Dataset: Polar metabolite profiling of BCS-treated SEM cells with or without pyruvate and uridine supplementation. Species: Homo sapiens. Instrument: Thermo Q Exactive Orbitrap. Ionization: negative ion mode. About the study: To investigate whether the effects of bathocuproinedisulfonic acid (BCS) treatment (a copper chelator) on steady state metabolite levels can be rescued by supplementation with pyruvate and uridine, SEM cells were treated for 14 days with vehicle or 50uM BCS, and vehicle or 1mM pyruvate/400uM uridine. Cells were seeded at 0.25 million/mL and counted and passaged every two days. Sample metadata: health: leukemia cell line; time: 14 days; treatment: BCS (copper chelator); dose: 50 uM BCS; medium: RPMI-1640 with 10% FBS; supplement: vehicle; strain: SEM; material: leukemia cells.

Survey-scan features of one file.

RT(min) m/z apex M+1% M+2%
2.82 227.129 5.5e4 - -
2.85 468.953 1.0e6 - -
2.85 122.995 4.5e5 - -
2.85 149.000 3.3e5 - -
2.85 179.055 2.4e5 - -
2.85 149.042 1.7e5 - -
2.85 151.981 1.6e5 - -
2.85 714.927 1.4e5 - -
2.85 549.950 1.4e5 - -
2.85 159.066 9.7e4 - -
2.85 139.994 7.5e4 - -
2.85 847.596 7.4e4 - -
2.85 114.019 7.3e4 - -
2.85 223.070 7.0e4 - -
2.85 279.233 6.9e4 - -
2.85 118.030 5.7e4 - -
2.85 145.087 5.4e4 - -
2.88 224.977 9.0e5 - -
2.88 122.007 6.2e5 - -
2.88 179.000 5.0e5 - -
2.88 195.003 4.7e5 - -
2.88 449.970 2.8e5 - -
2.88 143.071 2.5e5 - -
2.88 520.071 2.2e5 - -
2.88 223.980 1.5e5 - -
2.88 541.050 1.3e5 30 -
2.88 144.030 1.1e5 - -
2.88 170.991 1.0e5 - -
2.88 262.974 9.9e4 - -
2.88 466.987 5.7e4 - -
2.90 121.029 1.3e6 - -
2.90 260.028 5.5e5 29 -
2.90 178.985 5.2e5 - -
2.90 469.956 1.8e5 - -
2.90 577.123 1.2e5 - -
2.90 178.051 1.1e5 - -
2.90 163.985 8.6e4 - -
2.90 125.061 6.8e4 - -
2.90 244.945 6.5e4 - -
2.90 257.239 6.5e4 - -
